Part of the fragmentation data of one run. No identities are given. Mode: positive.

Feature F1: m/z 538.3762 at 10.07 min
mzs = { 538.3756, 444.3746, 282.2766, 536.6175, 209.1320, 535.3236, 159.1125, 89.0599, 177.1659, 171.1153, 105.0724, 235.1480, 536.5716, 173.1333 };
intensities = { 100, 6, 6, 5, 4, 4, 3, 3, 3, 3, 3, 3, 3, 3 };

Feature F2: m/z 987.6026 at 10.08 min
mzs = { 987.6010, 681.3462, 335.2572, 709.3655, 336.2600, 184.0682 };
intensities = { 100, 4, 3, 2, 2, 1 };

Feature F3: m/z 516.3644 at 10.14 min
mzs = { 516.3614, 345.0638 };
intensities = { 100, 6 };

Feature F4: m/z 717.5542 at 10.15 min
mzs = { 717.5493, 536.5048, 575.5028, 554.5123, 537.5070, 282.2780, 262.2532, 576.5072, 573.4865, 516.4845, 148.9971, 264.2684, 272.2575, 555.5198 };
intensities = { 100, 65, 33, 26, 20, 15, 10, 9, 8, 5, 5, 5, 5, 5 };

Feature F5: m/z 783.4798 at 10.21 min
mzs = { 184.0735, 277.1798, 611.4307, 612.4341, 137.0594, 657.4730, 249.1857, 185.0765, 278.1829 };
intensities = { 100, 36, 32, 15, 9, 8, 8, 8, 6 };

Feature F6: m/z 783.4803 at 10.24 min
mzs = { 184.0732, 277.1804, 611.4310, 185.0775, 612.4326, 657.4683 };
intensities = { 100, 19, 16, 6, 6, 5 };

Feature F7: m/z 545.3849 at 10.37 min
mzs = { 545.3853 };
intensities = { 100 };

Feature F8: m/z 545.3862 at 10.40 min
mzs = { 545.3838, 494.0137 };
intensities = { 100, 6 };

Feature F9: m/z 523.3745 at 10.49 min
mzs = { 523.3685, 520.5807, 345.0643, 521.5870, 521.3206 };
intensities = { 100, 64, 55, 39, 17 };

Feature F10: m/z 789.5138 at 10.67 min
mzs = { 789.5120, 184.0736, 533.2717, 786.6030, 511.2919, 185.0773, 787.6036, 787.5394, 786.5374, 786.0121, 613.4828 };
intensities = { 100, 95, 10, 9, 9, 7, 6, 5, 5, 5, 4 };

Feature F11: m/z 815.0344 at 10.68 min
mzs = { 815.0359, 811.4918, 184.0762, 812.5012, 791.5436, 792.0237, 203.1288, 687.6279, 591.3671, 417.2463, 649.4116, 359.2003, 533.2688, 475.2990 };
intensities = { 100, 8, 7, 4, 4, 4, 3, 3, 3, 3, 3, 3, 3, 2 };

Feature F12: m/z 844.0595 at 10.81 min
mzs = { 844.0568, 475.2832, 591.3726, 775.5309, 87.0446, 533.3320, 649.4149, 417.2431, 707.4531, 820.5449, 821.0380, 534.3386, 765.4985, 809.4705 };
intensities = { 100, 4, 4, 4, 4, 3, 3, 3, 3, 2, 2, 2, 2, 2 };

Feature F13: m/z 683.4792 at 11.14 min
mzs = { 683.4824, 386.3412, 384.3287, 387.3484, 513.2612, 403.3684, 381.3820, 570.3170, 429.3753, 667.6104 };
intensities = { 100, 23, 13, 9, 9, 6, 5, 5, 5, 4 };

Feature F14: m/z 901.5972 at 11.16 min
mzs = { 901.5987, 305.9814, 591.3748, 707.4558, 417.2458, 899.6188, 649.4219, 533.3317, 881.5805, 475.2952, 206.1425, 899.1275, 766.5043, 878.5974 };
intensities = { 100, 7, 4, 4, 4, 4, 4, 4, 3, 3, 2, 2, 2, 2 };

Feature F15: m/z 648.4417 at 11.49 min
mzs = { 648.4402, 337.1064, 646.4616, 632.0977, 338.1079, 380.7461, 603.4022 };
intensities = { 100, 15, 5, 4, 3, 3, 3 };

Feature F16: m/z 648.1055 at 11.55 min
mzs = { 648.1017, 337.1080, 505.3302, 389.2519, 338.1095, 115.9648, 217.0851 };
intensities = { 100, 9, 4, 4, 3, 3, 3 };

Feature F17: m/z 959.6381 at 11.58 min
mzs = { 959.6409, 258.1638, 957.1541, 957.6424, 649.4032, 418.2486, 475.2951, 707.4570, 417.2339, 621.4720 };
intensities = { 100, 4, 4, 4, 3, 3, 3, 3, 3, 3 };

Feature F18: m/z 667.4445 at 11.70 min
mzs = { 667.4455, 651.7792, 665.5460, 664.4305, 447.2876, 663.7634, 337.1055, 651.4417 };
intensities = { 100, 9, 7, 5, 5, 5, 4, 4 };

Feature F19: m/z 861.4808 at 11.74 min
mzs = { 861.4775, 583.2521, 605.2379, 859.4742, 584.2499, 606.2424, 637.4779, 859.6075, 270.9840 };
intensities = { 100, 8, 5, 3, 2, 2, 2, 1, 1 };

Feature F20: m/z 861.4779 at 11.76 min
mzs = { 861.4779, 583.2540, 605.2344, 584.2581, 859.4583, 585.2548, 637.4806, 270.9864 };
intensities = { 100, 9, 4, 2, 2, 1, 1, 1 };

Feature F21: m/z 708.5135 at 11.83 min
mzs = { 663.4550, 607.3914, 551.3286, 495.2653, 664.4585, 608.3967, 552.3345, 496.2712, 439.2043, 609.3979, 665.4638, 553.3334 };
intensities = { 100, 97, 88, 60, 50, 47, 32, 20, 11, 10, 9, 6 };

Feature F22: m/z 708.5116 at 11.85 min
mzs = { 551.3287, 607.3902, 663.4522, 495.2661, 664.4583, 608.3972, 552.3334, 496.2708, 439.1988, 665.4613, 609.3980, 553.3336, 497.2706 };
intensities = { 100, 93, 91, 65, 46, 41, 36, 19, 10, 8, 7, 6, 4 };

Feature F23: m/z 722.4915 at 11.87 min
mzs = { 685.4360, 686.4392, 607.3918, 551.3298, 495.2667, 663.4537, 148.9969, 608.3936, 552.3307, 664.4556, 496.2679, 597.4871, 575.5088 };
intensities = { 100, 30, 26, 24, 21, 16, 12, 10, 8, 7, 7, 7, 4 };

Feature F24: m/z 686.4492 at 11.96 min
mzs = { 686.4506, 670.7867, 671.1204, 671.4460, 359.2047, 671.7839, 649.4114, 417.2453 };
intensities = { 100, 7, 6, 4, 4, 4, 3, 3 };

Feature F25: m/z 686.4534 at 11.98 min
mzs = { 686.4532, 671.1372, 670.7862, 671.4567, 510.3352, 649.4106 };
intensities = { 100, 6, 6, 4, 4, 4 };

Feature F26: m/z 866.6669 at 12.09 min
mzs = { 866.6688, 863.4843, 862.4844, 864.4773, 585.2534 };
intensities = { 100, 15, 10, 6, 1 };

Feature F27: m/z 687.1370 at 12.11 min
mzs = { 687.1369, 685.4355, 505.3448, 679.4647, 409.2542 };
intensities = { 100, 17, 4, 3, 3 };

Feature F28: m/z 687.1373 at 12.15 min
mzs = { 687.1354, 685.4347, 615.4934, 616.5023, 380.2526, 496.3283, 447.2994 };
intensities = { 100, 16, 10, 7, 5, 4, 4 };

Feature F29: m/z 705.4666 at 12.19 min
mzs = { 705.4639, 690.4671, 576.5118, 690.1249, 475.2899, 423.2624 };
intensities = { 100, 12, 11, 10, 8, 7 };

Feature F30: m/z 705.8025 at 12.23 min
mzs = { 705.7996, 690.4638, 690.1235, 690.7922 };
intensities = { 100, 8, 7, 7 };

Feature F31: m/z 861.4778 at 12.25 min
mzs = { 861.4775, 583.2535, 593.2735, 605.2391, 592.2692, 533.2557, 594.2847, 329.0239, 584.2590, 606.2424, 859.4684 };
intensities = { 100, 6, 6, 5, 4, 3, 2, 1, 1, 1, 1 };

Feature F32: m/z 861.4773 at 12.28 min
mzs = { 861.4774, 583.2512, 593.2755, 605.2346, 533.2584, 592.2639, 584.2488, 606.2397, 607.2437, 594.2813, 859.4637, 270.9894, 534.2529, 305.8271 };
intensities = { 100, 8, 8, 5, 5, 4, 2, 2, 1, 1, 1, 1, 1, 1 };

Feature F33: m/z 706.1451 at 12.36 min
mzs = { 706.1435, 704.5040, 496.3296 };
intensities = { 100, 22, 8 };

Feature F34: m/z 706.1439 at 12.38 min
mzs = { 706.1488, 704.5002, 447.2956, 342.2207 };
intensities = { 100, 18, 4, 4 };

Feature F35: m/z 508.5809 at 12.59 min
mzs = { 508.5821, 507.3268 };
intensities = { 100, 4 };

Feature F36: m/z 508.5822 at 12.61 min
mzs = { 508.5819, 492.5472 };
intensities = { 100, 5 };

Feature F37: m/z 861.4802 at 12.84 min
mzs = { 861.4766, 790.6159, 583.2521, 605.2328, 789.6248, 858.1058, 858.6118, 791.6354, 606.2454, 584.2476 };
intensities = { 100, 10, 8, 5, 4, 3, 3, 2, 2, 2 };

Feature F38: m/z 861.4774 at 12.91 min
mzs = { 861.4775, 583.2543, 605.2347, 789.6101, 858.1031, 859.4556, 584.2548, 857.5967 };
intensities = { 100, 8, 4, 3, 2, 2, 2, 1 };

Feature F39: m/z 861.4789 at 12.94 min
mzs = { 861.4772, 583.2524, 605.2338, 584.2576, 857.5984, 858.1255 };
intensities = { 100, 6, 5, 2, 2, 2 };

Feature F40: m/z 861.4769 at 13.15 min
mzs = { 861.4764, 583.2532, 605.2383, 283.0189, 584.2559, 606.2372, 603.5343, 793.4949, 607.2415, 859.4921, 270.9867, 585.2509, 604.5402, 794.4993 };
intensities = { 100, 7, 5, 3, 2, 1, 1, 1, 1, 1, 1, 1, 1, 1 };

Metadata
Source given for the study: food metagenome
Mass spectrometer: maXis
Sample: extract: ethanol-water (19:1); material: Spinach_raw; setting: solid material, frozen; food category: food_source_plant; method: C18 reverse phase UHPLC, ESI positive, Bruker maXis impact HD
Project: GFOP - Food - Beverage - Data set 1
Accession: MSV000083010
